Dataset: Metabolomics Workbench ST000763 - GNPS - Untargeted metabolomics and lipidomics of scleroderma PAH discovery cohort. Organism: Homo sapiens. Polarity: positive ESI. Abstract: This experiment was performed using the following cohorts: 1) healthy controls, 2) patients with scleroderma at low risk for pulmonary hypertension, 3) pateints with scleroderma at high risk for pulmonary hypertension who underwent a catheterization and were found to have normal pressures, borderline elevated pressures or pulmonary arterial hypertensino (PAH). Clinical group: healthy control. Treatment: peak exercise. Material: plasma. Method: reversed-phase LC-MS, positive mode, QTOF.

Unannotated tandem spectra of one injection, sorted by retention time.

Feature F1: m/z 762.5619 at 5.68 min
strong (>30%): 762.5556
medium (5-30%): 184.0728 621.4877 704.5768
weak (<5%): 573.4868 577.5204 579.4980 703.4881 703.5726

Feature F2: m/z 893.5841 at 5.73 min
strong (>30%): 893.5778
medium (5-30%): 616.5349 710.5198 792.5590 794.5683 806.5651 834.5057 876.5668
weak (<5%): 833.5085 835.5834

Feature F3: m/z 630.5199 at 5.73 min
strong (>30%): 493.4982 531.4066 613.5466 630.5232
medium (5-30%): 345.2097 475.4913 521.5039 577.5307 595.5356 613.5229

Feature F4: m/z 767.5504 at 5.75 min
strong (>30%): 767.5477
medium (5-30%): 184.0731 578.5191 626.5000 725.5621 750.5320 756.5541
weak (<5%): 595.4763 626.5294 719.4600

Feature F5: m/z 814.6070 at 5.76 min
strong (>30%): 756.5521
medium (5-30%): 184.0734 814.6004

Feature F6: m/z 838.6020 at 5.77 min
strong (>30%): 780.5533
medium (5-30%): 184.0733 838.6059

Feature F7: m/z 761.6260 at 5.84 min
strong (>30%): 703.5724
medium (5-30%): 184.0728 761.6149

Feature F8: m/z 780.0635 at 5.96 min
strong (>30%): 184.0730
medium (5-30%): 596.4677 720.4650
weak (<5%): 752.5753

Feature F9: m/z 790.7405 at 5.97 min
strong (>30%): 184.0733 369.3519 404.3879
medium (5-30%): 605.5453 607.4694 649.5283 731.4637 751.5646 752.5676
weak (<5%): 732.5591

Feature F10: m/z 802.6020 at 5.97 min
strong (>30%): 744.5518
medium (5-30%): 184.0730 219.1743 619.4682 743.4597
weak (<5%): 220.1768

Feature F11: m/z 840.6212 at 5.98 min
strong (>30%): 782.5677
medium (5-30%): 184.0731 840.6140

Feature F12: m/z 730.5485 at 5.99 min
strong (>30%): 184.0725 185.0757
medium (5-30%): 712.5791
weak (<5%): 124.9995

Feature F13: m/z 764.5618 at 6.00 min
strong (>30%): 184.0729 623.5022 706.5360
weak (<5%): 337.2735

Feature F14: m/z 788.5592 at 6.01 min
strong (>30%): 788.5646
medium (5-30%): 184.0730 603.5323 730.5914
weak (<5%): 599.5081 647.5054 729.4884 729.5757

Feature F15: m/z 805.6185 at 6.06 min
strong (>30%): 805.6158
medium (5-30%): 184.0725
weak (<5%): 622.4860 746.4775 782.5670

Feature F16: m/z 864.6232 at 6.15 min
strong (>30%): 806.5671
medium (5-30%): 184.0725 864.6177

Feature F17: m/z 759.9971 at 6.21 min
strong (>30%): 184.0725
medium (5-30%): 124.9999 185.0756

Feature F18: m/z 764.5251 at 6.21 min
strong (>30%): 579.5348 623.5033 764.5292

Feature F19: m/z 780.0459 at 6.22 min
strong (>30%): 184.0729 758.5649 759.5710 760.5753
medium (5-30%): 185.0754 597.4877 721.4778
weak (<5%): 780.0444

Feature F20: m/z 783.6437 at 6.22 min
strong (>30%): 184.0723 185.0751
medium (5-30%): 124.9995 781.0688

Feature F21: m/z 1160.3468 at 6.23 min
strong (>30%): 758.5641 780.5515 804.5547 1160.3357
medium (5-30%): 184.0717 721.4711 759.5811 781.5603 782.5719

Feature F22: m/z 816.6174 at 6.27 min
strong (>30%): 758.5662
medium (5-30%): 184.0726 816.6119

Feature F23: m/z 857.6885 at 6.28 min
strong (>30%): 758.5664
medium (5-30%): 184.0725

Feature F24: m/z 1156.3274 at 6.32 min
strong (>30%): 1156.3201
medium (5-30%): 758.5701 759.5676 760.5740
weak (<5%): 184.0733 761.5781 777.5381 784.5889 808.5900 1076.7278

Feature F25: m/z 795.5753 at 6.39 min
strong (>30%): 579.5320 784.5827 795.5807
medium (5-30%): 184.0729 606.5479 623.4995 654.5479 747.4904 778.5545
weak (<5%): 785.5902

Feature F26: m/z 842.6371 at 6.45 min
strong (>30%): 784.5837
medium (5-30%): 184.0726 842.6339

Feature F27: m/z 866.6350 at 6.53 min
strong (>30%): 808.5820 866.6318
medium (5-30%): 184.0731 767.5745
weak (<5%): 766.5720

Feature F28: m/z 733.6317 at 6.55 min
strong (>30%): 184.0731 185.0761
medium (5-30%): 186.0774 715.6030

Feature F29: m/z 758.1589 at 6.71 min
strong (>30%): 184.0733

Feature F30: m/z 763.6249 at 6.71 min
strong (>30%): 184.0736 185.0767 186.0780
medium (5-30%): 187.0809
weak (<5%): 761.1530

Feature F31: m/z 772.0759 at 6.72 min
strong (>30%): 184.0734 760.5829 761.5867
medium (5-30%): 185.0761 504.3430 599.4970 600.5046 723.4936 724.4967 772.0704

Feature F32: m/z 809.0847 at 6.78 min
strong (>30%): 184.0729
medium (5-30%): 625.5176 749.5078 760.5830 761.5894 782.5645 783.5726 809.0776
weak (<5%): 603.5316 626.5225

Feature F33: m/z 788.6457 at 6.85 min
strong (>30%): 184.0729 185.0757
medium (5-30%): 125.0006 186.0777 786.0848

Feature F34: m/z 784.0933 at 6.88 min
strong (>30%): 184.0722
weak (<5%): 185.0763

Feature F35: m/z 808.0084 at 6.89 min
strong (>30%): 184.0718 786.5994 787.6023 788.6019
medium (5-30%): 185.0762 625.5183 749.5061

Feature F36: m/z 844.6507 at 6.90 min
strong (>30%): 786.5981 844.6420
medium (5-30%): 184.0724

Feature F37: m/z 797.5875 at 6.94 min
strong (>30%): 184.0734 786.6000
medium (5-30%): 185.0765 625.5162 749.5074

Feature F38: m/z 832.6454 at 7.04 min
strong (>30%): 649.5131 773.5073 774.5994
medium (5-30%): 184.0725 627.5337 745.5930

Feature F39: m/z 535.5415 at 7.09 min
strong (>30%): 264.2684 265.2718
medium (5-30%): 252.2690 253.2714 282.2793 283.2820 505.5152 517.5150

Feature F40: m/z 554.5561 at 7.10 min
strong (>30%): 265.2714 536.5305
medium (5-30%): 264.2686 266.2752 518.5193
weak (<5%): 283.2827

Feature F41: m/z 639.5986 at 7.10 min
strong (>30%): 88.1131 264.2688 534.5237 552.5388
medium (5-30%): 516.5230 622.3118 622.4167
weak (<5%): 252.2636 510.1834 540.5445

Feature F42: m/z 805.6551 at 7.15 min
strong (>30%): 747.6071
medium (5-30%): 184.0731 746.5999

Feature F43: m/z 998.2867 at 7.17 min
strong (>30%): 998.2945
medium (5-30%): 355.0670 371.1008 429.0777 445.1271 503.1294 963.2482
weak (<5%): 281.0491 341.0185 981.5527

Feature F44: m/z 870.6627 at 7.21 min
strong (>30%): 812.6130
medium (5-30%): 184.0730 785.5834

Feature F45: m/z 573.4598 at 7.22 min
strong (>30%): 59.0628 468.4143
medium (5-30%): 59.0701

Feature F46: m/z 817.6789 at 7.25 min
strong (>30%): 817.6683
medium (5-30%): 184.0724 759.5795 759.6353 761.5861
weak (<5%): 634.6161 655.6058 758.5948 799.6631 811.6799

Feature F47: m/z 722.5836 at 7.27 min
strong (>30%): 581.5403
medium (5-30%): 579.5335 580.5367

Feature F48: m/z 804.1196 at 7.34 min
strong (>30%): 184.0728 746.5950 788.5931 788.6199 789.6248 795.6196 796.6232 797.6230
medium (5-30%): 387.2917 663.5692

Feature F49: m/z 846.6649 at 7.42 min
strong (>30%): 788.6141
medium (5-30%): 184.0731

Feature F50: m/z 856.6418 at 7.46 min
strong (>30%): 856.6395
medium (5-30%): 184.0730 798.6337
weak (<5%): 796.6354

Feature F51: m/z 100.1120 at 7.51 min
strong (>30%): 55.0580 83.0877 100.1142
weak (<5%): 53.0420

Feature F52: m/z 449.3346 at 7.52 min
strong (>30%): 59.0636 419.3118 449.3357
medium (5-30%): 162.9490 250.2496 350.3427 366.1795 410.3112
weak (<5%): 100.1170 419.8207

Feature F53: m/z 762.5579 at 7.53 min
strong (>30%): 762.5651
medium (5-30%): 100.1131 184.0731 607.3899 663.4539
weak (<5%): 495.2655 551.3270 760.1125

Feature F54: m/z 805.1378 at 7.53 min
strong (>30%): 184.0726 745.4651 773.6617 788.6025 795.6343 796.6319 799.6947 800.6818
medium (5-30%): 762.5809 788.6337

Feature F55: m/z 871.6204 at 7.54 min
strong (>30%): 871.6281
medium (5-30%): 812.5609 813.6223 813.6691
weak (<5%): 184.0726 688.5728 772.5880 784.5756 788.6184 811.5445

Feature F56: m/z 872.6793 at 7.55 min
strong (>30%): 814.6292
medium (5-30%): 184.0722

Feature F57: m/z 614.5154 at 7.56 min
strong (>30%): 614.5172
medium (5-30%): 100.1120
weak (<5%): 55.0573 266.9978 267.0132 281.0135 295.0194 563.3296 579.3788 579.5175

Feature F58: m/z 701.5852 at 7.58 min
strong (>30%): 59.0637 184.0710 581.5456 641.5131 683.5839
medium (5-30%): 365.2526 579.5352 601.5220 603.5269

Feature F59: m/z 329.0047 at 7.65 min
strong (>30%): 98.9852 174.9914 252.9931 329.0056
medium (5-30%): 176.9892 250.9980
weak (<5%): 80.9766 262.9865

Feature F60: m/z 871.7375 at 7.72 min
strong (>30%): 813.6816
medium (5-30%): 184.0726 871.7343

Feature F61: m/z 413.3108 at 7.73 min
strong (>30%): 413.3099
medium (5-30%): 162.9463 222.0189 264.2720 348.3558 404.3056
weak (<5%): 118.9162 184.0813 301.1424 403.0150

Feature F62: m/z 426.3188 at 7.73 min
strong (>30%): 426.3193
medium (5-30%): 162.9447 222.0179 264.2675 417.3136
weak (<5%): 100.1143 118.9176 294.1972 307.2087 404.3183

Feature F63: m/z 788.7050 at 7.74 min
strong (>30%): 184.0723 185.0750
medium (5-30%): 124.9995 770.6587 786.1469

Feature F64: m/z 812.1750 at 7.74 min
strong (>30%): 184.0727 787.6686 788.6670 809.6535 810.6526
medium (5-30%): 627.5913 750.5751 751.5812 752.5824 776.5957

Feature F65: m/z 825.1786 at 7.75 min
strong (>30%): 184.0726 776.5897 813.6820 814.6854 825.1736
medium (5-30%): 613.6201 652.6000 777.5974 819.6459 820.1539

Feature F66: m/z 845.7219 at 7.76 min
strong (>30%): 787.6669
medium (5-30%): 184.0731 845.7183

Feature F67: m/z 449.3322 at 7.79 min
strong (>30%): 59.0633 419.3210 449.3384
medium (5-30%): 350.3403 410.3208
weak (<5%): 350.1809 366.2088 410.3008

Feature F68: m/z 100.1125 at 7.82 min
strong (>30%): 55.0577 83.0877 100.1143

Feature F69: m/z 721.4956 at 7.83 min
strong (>30%): 580.5385
medium (5-30%): 59.0635 184.0711 579.5258

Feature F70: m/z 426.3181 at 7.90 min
strong (>30%): 426.3185
medium (5-30%): 100.1130 162.9468 262.2486 417.3141
weak (<5%): 55.0561 136.9354 184.0704 222.0177 264.2662

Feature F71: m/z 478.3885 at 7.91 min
strong (>30%): 88.1130 478.3839
medium (5-30%): 88.0758 409.3211 418.3273
weak (<5%): 321.1978 426.3212

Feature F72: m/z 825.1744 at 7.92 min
strong (>30%): 184.0726 813.6827 814.6798
medium (5-30%): 185.0754 641.6034 652.5987 765.5919 776.5859 777.5931

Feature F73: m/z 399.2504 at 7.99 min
strong (>30%): 399.2536
medium (5-30%): 173.0926 199.0727 256.9632 299.1637 300.1562 338.9691
weak (<5%): 320.2006 381.3008 382.2192

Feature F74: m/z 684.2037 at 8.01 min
strong (>30%): 684.1990
medium (5-30%): 341.0166 355.0685 429.0880
weak (<5%): 207.0300 221.0848 266.9966 281.0532 400.9815 475.0092

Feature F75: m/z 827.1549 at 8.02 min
strong (>30%): 184.0727 827.1555
medium (5-30%): 797.6241
weak (<5%): 600.6069 767.6028

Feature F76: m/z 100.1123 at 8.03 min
strong (>30%): 55.0580 83.0878 100.1145
weak (<5%): 53.0401

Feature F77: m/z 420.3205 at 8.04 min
strong (>30%): 420.3188
medium (5-30%): 162.9460 264.2665 325.0346 411.3134
weak (<5%): 222.0169 250.2559 312.9990 313.0117 385.3395

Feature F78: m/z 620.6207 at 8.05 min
strong (>30%): 262.2525 602.5848
medium (5-30%): 280.2620 584.5746

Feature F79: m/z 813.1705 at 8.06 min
strong (>30%): 184.0723 801.6832 802.6927
medium (5-30%): 640.6071 641.6002 764.5958 765.5948 783.6279
weak (<5%): 185.0762

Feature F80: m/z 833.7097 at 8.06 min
strong (>30%): 833.7017
medium (5-30%): 184.0725
weak (<5%): 650.5862 653.6500 669.6608 670.6681 671.6647 774.5696 774.6334 775.6464

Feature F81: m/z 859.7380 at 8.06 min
strong (>30%): 801.6793
medium (5-30%): 184.0724

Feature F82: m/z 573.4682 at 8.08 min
strong (>30%): 59.0634
medium (5-30%): 571.6382

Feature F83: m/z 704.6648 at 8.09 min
strong (>30%): 704.6683
medium (5-30%): 59.0637 184.0729
weak (<5%): 185.0799 264.2551 462.2461 628.5997 628.6213 686.5699 702.4162

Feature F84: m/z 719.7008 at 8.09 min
strong (>30%): 602.5824
medium (5-30%): 262.2529 584.5810 620.5922 719.7050

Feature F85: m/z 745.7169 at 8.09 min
strong (>30%): 628.6019 646.6098 745.7116
medium (5-30%): 262.2525 264.2691 610.5931

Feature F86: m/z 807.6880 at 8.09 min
strong (>30%): 807.6876
medium (5-30%): 184.0735 748.6146
weak (<5%): 185.0753 618.5948 624.5030 624.5599 624.5947 624.6287 748.4978

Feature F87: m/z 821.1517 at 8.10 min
strong (>30%): 821.1561
weak (<5%): 184.0735 511.8564 618.6056 619.6312 762.5971 780.5480 791.6213 802.7039 818.6760

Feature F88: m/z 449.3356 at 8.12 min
strong (>30%): 59.0629 449.3401
medium (5-30%): 350.3484 420.3203
weak (<5%): 162.9462 283.1495 350.3323 419.3248

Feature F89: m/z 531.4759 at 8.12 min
strong (>30%): 419.3470 475.4142 531.4838
medium (5-30%): 107.0512 149.0549 149.0671 426.3132 432.3507

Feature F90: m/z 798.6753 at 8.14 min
strong (>30%): 184.0714 618.6172 780.6693
medium (5-30%): 250.2515 264.2695 391.2819 600.6045 636.6275 738.5991

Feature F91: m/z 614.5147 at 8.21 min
strong (>30%): 614.5159
medium (5-30%): 100.1123 563.3316 579.3602 579.5359
weak (<5%): 281.0167 313.2698 327.2859 429.2413 597.4475

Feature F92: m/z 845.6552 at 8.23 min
strong (>30%): 184.0721 787.6002
medium (5-30%): 665.6583 683.6734 758.5795 787.6688 837.6971
weak (<5%): 786.5939 815.6913 838.6747

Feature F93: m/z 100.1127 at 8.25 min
strong (>30%): 55.0576 83.0874 100.1140
weak (<5%): 53.0417

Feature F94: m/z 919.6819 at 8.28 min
strong (>30%): 837.6814 919.6828
medium (5-30%): 654.6086 778.6113

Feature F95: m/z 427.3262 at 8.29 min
strong (>30%): 427.3278
medium (5-30%): 162.9461 222.0224 264.2659 418.3215
weak (<5%): 100.1121 184.0702 185.1141 406.3361 412.3206

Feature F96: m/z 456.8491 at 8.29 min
strong (>30%): 427.3238
medium (5-30%): 162.9445 184.0770 264.2709 418.3154 426.3060 426.8336 427.8247 436.3139 456.8482

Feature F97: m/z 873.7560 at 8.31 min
strong (>30%): 815.6982
medium (5-30%): 184.0732 873.7513

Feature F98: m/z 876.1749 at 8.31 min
strong (>30%): 184.0725 817.7133 837.6820 846.1685 876.1780
medium (5-30%): 654.6141 778.6031 815.6843 816.6897 838.6810

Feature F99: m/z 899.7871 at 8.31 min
strong (>30%): 632.6376 794.6859 812.6957 839.6868 840.5964 841.7121 899.7830
medium (5-30%): 184.0724 264.2680 816.7134

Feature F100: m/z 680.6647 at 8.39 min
strong (>30%): 680.6621
medium (5-30%): 59.0633 381.2988 603.5336 663.4512
weak (<5%): 264.2680 581.6039 604.6024 607.3888 662.6423

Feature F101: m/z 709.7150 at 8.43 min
strong (>30%): 604.6024 709.7149
medium (5-30%): 88.1131 236.2363 586.5956 610.6120 622.6135
weak (<5%): 264.2660

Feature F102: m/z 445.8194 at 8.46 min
strong (>30%): 343.1965 445.8150
medium (5-30%): 104.1088
weak (<5%): 57.0725 86.0953 205.0551

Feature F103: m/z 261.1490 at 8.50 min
strong (>30%): 98.9753 99.9796 158.9966 159.0344 160.0367
medium (5-30%): 140.0033 141.0067 160.0011 201.0354 201.0686

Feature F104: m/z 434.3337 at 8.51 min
strong (>30%): 434.3305
medium (5-30%): 162.9468 264.2752 416.3116 417.1603 425.3318
weak (<5%): 100.1116 319.1865 320.1917 413.8170

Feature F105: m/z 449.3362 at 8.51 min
strong (>30%): 59.0631 449.3356
medium (5-30%): 350.3449
weak (<5%): 366.1675 366.2108 419.3094 419.3322 428.8343

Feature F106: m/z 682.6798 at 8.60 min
strong (>30%): 619.6187 637.6292 682.6803
medium (5-30%): 264.2677 265.2716 601.6080 618.6143
weak (<5%): 59.0635 665.4573

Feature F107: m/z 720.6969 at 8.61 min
strong (>30%): 720.6961
medium (5-30%): 59.0630 579.5314
weak (<5%): 184.0723 264.2615 601.6155 605.5397 619.6263 621.6268 644.6417

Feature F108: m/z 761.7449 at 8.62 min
strong (>30%): 644.6323
medium (5-30%): 184.0730 185.0757 264.2677 626.6183 662.6418 761.7482
weak (<5%): 278.2845

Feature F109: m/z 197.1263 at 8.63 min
strong (>30%): 113.0348 113.0669 114.9475 155.0842 155.1334 155.9804 197.1270
medium (5-30%): 85.0417 113.9524 141.0976

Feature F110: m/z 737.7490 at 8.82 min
strong (>30%): 88.1134 632.6331 650.6434 737.7459
medium (5-30%): 264.2683 614.6200

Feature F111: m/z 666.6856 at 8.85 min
strong (>30%): 666.6820
medium (5-30%): 59.0625 264.2724 369.3498 631.5412 648.6458
weak (<5%): 311.2903 567.5858 632.6241 649.6132

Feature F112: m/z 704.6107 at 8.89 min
strong (>30%): 369.3521
medium (5-30%): 184.0729 185.0749 301.2157 367.3381 647.4554 669.5663

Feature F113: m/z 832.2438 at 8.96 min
strong (>30%): 832.2388
medium (5-30%): 184.0729 281.0507 355.0690
weak (<5%): 221.0845 341.0172 429.0890 503.1091 649.5115 773.5048

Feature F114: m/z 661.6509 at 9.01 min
strong (>30%): 626.6099
medium (5-30%): 346.3352 360.3497 661.6537

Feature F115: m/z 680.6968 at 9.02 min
strong (>30%): 369.3508 663.4515 680.6915
medium (5-30%): 59.0634 383.3272 495.2625 551.3270 607.3891 645.5611 662.6694

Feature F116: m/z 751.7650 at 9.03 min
strong (>30%): 646.6479 652.6587 751.7634
medium (5-30%): 88.1133 264.2676 634.6453 664.6602
weak (<5%): 628.6422

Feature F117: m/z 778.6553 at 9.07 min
strong (>30%): 743.6188 778.6570
medium (5-30%): 221.0475 461.2950 473.3275 661.6656 679.6812 725.6129 761.6302
weak (<5%): 731.5865

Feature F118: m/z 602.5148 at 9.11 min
strong (>30%): 88.1134 602.5156
medium (5-30%): 88.0763 584.5717
weak (<5%): 191.0731 192.0748 236.2371 390.3710 525.2140
